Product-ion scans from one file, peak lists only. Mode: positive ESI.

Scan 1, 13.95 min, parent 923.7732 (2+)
>50%: 237.0794 355.0703
15-50%: 223.0639 238.0809 285.0100 299.0623 300.0619 356.0715 357.0685 359.0280 360.0302 371.1019 429.0888
<15%: 225.0434

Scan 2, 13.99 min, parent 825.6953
>50%: 825.7023
<15%: 326.6695 412.1541 623.0483 735.1023

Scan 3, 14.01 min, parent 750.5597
>50%: 88.1122
<15%: 56.9059 62.0190 97.8569 169.9128 445.5261 468.5588 475.2095

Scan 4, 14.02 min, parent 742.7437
>50%: 528.7777 546.7870
15-50%: 510.7701
<15%: 225.7843 265.1294 426.8284 553.4164

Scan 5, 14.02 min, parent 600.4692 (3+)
>50%: 404.8477
15-50%: 133.0863 386.8383 415.2538
<15%: 177.1122 271.3342 284.8883 355.9063 377.9077 431.4483 521.6668 600.4715 1130.7886 1630.7490

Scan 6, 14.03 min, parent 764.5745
>50%: 102.1279
<15%: 59.0497 105.0007 131.9139 153.9675 170.1073 183.0326 265.2384 550.7618

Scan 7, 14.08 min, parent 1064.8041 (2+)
>50%: 355.0697
15-50%: 285.0094 299.0622 356.0703 357.0676 359.0281 360.0276 371.1008 429.0876
<15%: 223.0636 225.0428 300.0626 341.0189 430.0912

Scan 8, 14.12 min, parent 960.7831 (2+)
>50%: 237.0792 355.0702
15-50%: 223.0629 238.0804 285.0109 299.0621 356.0704 357.0693 359.0280 360.0288 371.1020 429.0875 666.7529
<15%: 430.0915

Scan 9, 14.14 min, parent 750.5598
>50%: 88.1122
<15%: 75.0511 109.9445 530.0134 564.3270 732.7670

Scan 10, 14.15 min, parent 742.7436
>50%: 528.7785 546.7880
15-50%: 510.7671
<15%: 366.9507 408.8212 426.8292 492.7545 646.6981

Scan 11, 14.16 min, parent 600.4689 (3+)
>50%: 404.8479
15-50%: 133.0861 386.8373 415.2544
<15%: 148.8413 177.1125 221.1401 284.8888 382.8702 403.4715 466.7957 600.4698 610.5209 760.5752

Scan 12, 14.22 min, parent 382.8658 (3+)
>50%: 164.9301 284.8889
15-50%: 262.9069 266.8784
<15%: 142.9481 244.8963 346.8441 364.8549 382.8648

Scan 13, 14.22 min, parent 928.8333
>50%: 78.9123 173.2008 295.0099 545.0459

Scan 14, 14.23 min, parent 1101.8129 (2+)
>50%: 355.0698
15-50%: 285.0092 299.0616 356.0699 357.0682 359.0283 360.0287 429.0885
<15%: 223.0636 225.0429 281.0513 341.0170 371.1023 430.0890

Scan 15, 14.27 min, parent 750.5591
>50%: 88.1122
<15%: 71.1021 93.1208 98.8532 116.0157 179.2265 310.9675 327.1067

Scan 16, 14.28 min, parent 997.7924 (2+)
>50%: 237.0794 355.0705 359.0284
15-50%: 225.0428 285.0105 299.0627 300.0626 356.0701 357.0686 360.0301 371.1020 429.0899
<15%: 281.0514 430.0927

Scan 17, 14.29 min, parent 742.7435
>50%: 528.7784 546.7887
15-50%: 510.7686
<15%: 57.0337 59.0495 163.8862 240.8382 261.7849 302.0870 327.3608 358.0556 408.8171 426.8310 528.2371

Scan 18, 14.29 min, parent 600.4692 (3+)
>50%: 404.8479 415.2539
15-50%: 133.0859 386.8364 600.4702
<15%: 177.1121 200.0103 203.6930 221.1396 284.8901 368.8246 371.2303 445.6389 977.0991

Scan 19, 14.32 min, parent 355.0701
>50%: 73.0469 285.0096 355.0699
15-50%: 91.0576 103.0754
<15%: 71.9192 72.8822 90.0722 104.0785 256.8905 266.9991 268.9796 296.2940 320.0359

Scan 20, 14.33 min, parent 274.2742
>50%: 274.2739
<15%: 171.4243

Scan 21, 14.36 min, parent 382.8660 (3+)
>50%: 164.9301 284.8889
15-50%: 262.9068 266.8784
<15%: 142.9482 244.8961 346.8455 364.8545 382.8645

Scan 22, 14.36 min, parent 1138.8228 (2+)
>50%: 355.0699 359.0284
15-50%: 285.0095 299.0621 356.0711 357.0677 360.0269 371.0999 429.0916
<15%: 225.0432 281.0506 286.0094 300.0625 341.0191

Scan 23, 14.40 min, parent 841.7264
>50%: 841.7249
<15%: 80.1135 85.9846 129.1468 137.8354 206.8788 225.1217 225.9898 442.0591 462.1575 585.4828 651.3506

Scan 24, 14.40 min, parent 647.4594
>50%: 647.4589
<15%: 50.0635 206.9735 233.9889 236.7736 291.1913 315.7587 551.9201 554.7144 608.9026

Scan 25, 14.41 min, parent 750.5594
>50%: 88.1121
<15%: 85.0263 111.9119 116.0232 247.8712 647.0905

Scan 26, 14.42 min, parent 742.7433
>50%: 528.7764 546.7880
15-50%: 510.7689
<15%: 59.0494 106.9806 129.0580 241.9092 408.8176 410.1950 426.8287 448.8092

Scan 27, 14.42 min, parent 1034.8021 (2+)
>50%: 237.0792 355.0702
15-50%: 285.0096 299.0610 356.0713 359.0276 429.0912
<15%: 223.0636 238.0802 300.0630 341.0175 357.0682 360.0316 371.1014

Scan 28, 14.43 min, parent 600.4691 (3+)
>50%: 404.8479
15-50%: 133.0860 177.1120 386.8368 415.2551
<15%: 154.7162 164.9300 230.4758 284.8895 352.5145 600.4678 970.9919 1018.8314 1080.5051

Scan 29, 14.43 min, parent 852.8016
>50%: 278.2968 310.1003 510.6092 773.4744 773.6169 804.8651

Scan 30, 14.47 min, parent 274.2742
>50%: 274.2741
<15%: 65.5268 91.3671 107.9206 141.9125

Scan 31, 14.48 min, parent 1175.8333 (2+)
>50%: 355.0701
15-50%: 285.0094 299.0616 341.0168 356.0714 359.0283 360.0282 429.0898
<15%: 223.0633 281.0514 300.0628 357.0688 371.1028 430.0907

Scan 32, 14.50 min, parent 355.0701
>50%: 73.0470 285.0095 355.0700
15-50%: 91.0573 103.0754
<15%: 104.0789 254.8478 256.8897 266.9992 335.7457

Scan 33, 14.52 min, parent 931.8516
>50%: 237.0793 283.9532 301.6776 580.4083 772.4255

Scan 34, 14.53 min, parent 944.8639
>50%: 67.4871 74.7465 112.4495 149.8458 342.5758 456.1566 916.3251

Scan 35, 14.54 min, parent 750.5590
>50%: 88.1122
<15%: 65.9871 68.9928 69.9235 80.0840 375.7919 611.7916

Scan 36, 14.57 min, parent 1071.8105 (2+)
>50%: 237.0793 355.0702
15-50%: 285.0098 299.0615 356.0710 357.0659 359.0285 360.0297 429.0886
<15%: 225.0428 238.0799 281.0511 341.0191 430.0911

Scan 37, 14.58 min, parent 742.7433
>50%: 510.7696 528.7774 546.7863
<15%: 56.0186 193.0408 408.8160 426.8289 488.7761 511.6734 552.6765 646.9301 718.2681

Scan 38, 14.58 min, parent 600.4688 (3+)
>50%: 404.8476
15-50%: 133.0861 386.8386 415.2538
<15%: 177.1118 221.1392 284.8885 327.2033 418.4901 517.2980 600.4698 1132.7485 1299.1827 1312.4327

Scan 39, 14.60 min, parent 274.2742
>50%: 274.2741

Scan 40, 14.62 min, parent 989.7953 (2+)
>50%: 299.0605 355.0689
15-50%: 223.0638 285.0096 356.0715 359.0273
<15%: 225.0421 357.0688 360.0276 371.1017 429.0914 1210.2413 1270.4402 1521.7578

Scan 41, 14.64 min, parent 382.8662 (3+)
>50%: 164.9300 284.8888
15-50%: 262.9069 266.8781
<15%: 142.9482 244.8960 346.8442 364.8560 382.8656

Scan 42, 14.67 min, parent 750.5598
>50%: 88.1122
<15%: 70.9979 80.0087 271.7320 528.6015 548.7964

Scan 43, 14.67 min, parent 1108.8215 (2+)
>50%: 237.0792 355.0699 359.0284
15-50%: 238.0790 285.0095 299.0619 341.0195 356.0715 371.1027 429.0894
<15%: 223.0637 281.0515 357.0694 360.0295

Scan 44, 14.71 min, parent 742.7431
>50%: 528.7781 546.7897
15-50%: 510.7678
<15%: 86.9905 119.9695 142.9481 241.9190 408.8224 426.8300 698.5657

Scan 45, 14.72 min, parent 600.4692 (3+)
>50%: 404.8477
15-50%: 133.0860 177.1122 386.8365 415.2543
<15%: 284.8901 502.8244 600.4729 637.2153 676.2457 747.2721 1230.7308 1349.6676 1350.6157

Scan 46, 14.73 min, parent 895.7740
>50%: 895.7677
15-50%: 292.3218
<15%: 115.8852 126.8372 161.2108 210.7580 238.9056 278.0874 435.6820 478.0550

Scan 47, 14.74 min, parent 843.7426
>50%: 843.7495
15-50%: 709.2157
<15%: 59.0495 63.9152 97.9083 111.0690 145.1452 244.7806 299.3171 313.6678 784.9601

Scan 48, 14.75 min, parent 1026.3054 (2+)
>50%: 355.0700
15-50%: 285.0109 299.0629 356.0726 359.0279 371.1020 429.0906
<15%: 239.0948 299.0301 341.0184 357.0714 360.0309 430.0908 682.7206

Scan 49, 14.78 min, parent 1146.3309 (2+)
>50%: 237.0795 355.0696
15-50%: 238.0811 285.0095 299.0608 356.0727 357.0691 359.0280 360.0302 371.1016 429.0894
<15%: 223.0643 281.0517 300.0599

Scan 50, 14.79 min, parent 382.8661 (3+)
>50%: 164.9301 284.8890
15-50%: 262.9069 266.8783
<15%: 142.9483 244.8971 346.8445 364.8554 382.8665

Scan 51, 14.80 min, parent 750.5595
>50%: 88.1122
<15%: 53.9642 65.5378 66.4420 79.8018 91.3743 94.7230 189.6972 490.2097

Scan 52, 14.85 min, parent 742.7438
>50%: 528.7786 546.7874
15-50%: 510.7657
<15%: 155.0825 280.2237 426.8304 437.6919 437.7556 478.0042 621.9072

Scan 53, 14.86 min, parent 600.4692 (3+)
>50%: 404.8477
15-50%: 133.0862 386.8358 415.2549
<15%: 177.1123 284.8892 306.8730 368.8259 600.4729 617.4393 815.6323 1259.2648 1469.2068 1768.7991

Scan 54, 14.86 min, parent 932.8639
>50%: 82.9234 211.1123 299.9286 373.4598 677.1815

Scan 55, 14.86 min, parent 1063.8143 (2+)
>50%: 355.0699 359.0287
15-50%: 225.0433 285.0092 299.0615 356.0708 357.0671 371.1020 429.0899
<15%: 223.0642 281.0489 286.0107 341.0197 360.0283

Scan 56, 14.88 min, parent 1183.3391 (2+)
>50%: 237.0792 355.0701
15-50%: 238.0811 285.0107 299.0625 356.0706 357.0684 359.0295 360.0295 371.1013 429.0890 430.0899
<15%: 225.0430 281.0517

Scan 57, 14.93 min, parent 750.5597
>50%: 88.1122
<15%: 78.0523 302.2646 304.2939 393.3140 464.2631 734.5172

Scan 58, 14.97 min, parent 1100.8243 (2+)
>50%: 355.0697
15-50%: 285.0095 299.0612 356.0719 357.0681 359.0263 360.0284 371.1007 429.0893
<15%: 223.0629 281.0520 300.0627 341.0185 430.0924

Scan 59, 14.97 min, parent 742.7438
>50%: 528.7787 546.7875
15-50%: 510.7679
<15%: 59.0601 152.1865 249.8629 408.8209 492.7468 496.3872 498.5758 643.1524 665.0338

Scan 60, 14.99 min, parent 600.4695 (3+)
>50%: 404.8476
15-50%: 133.0862 386.8378 415.2547
<15%: 177.1116 194.8375 284.8902 371.2264 457.8489 484.8164 600.4744 670.8094 800.9272 1045.8599

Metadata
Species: Homo sapiens
MS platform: Thermo Q Exactive Orbitrap
Preparation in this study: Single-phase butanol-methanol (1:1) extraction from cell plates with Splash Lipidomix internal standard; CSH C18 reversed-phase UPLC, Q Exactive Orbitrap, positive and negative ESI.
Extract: butanol-methanol (1:1)
Material: LNCaP AI cells
Method: positive polarity, reversed-phase C18
Sample: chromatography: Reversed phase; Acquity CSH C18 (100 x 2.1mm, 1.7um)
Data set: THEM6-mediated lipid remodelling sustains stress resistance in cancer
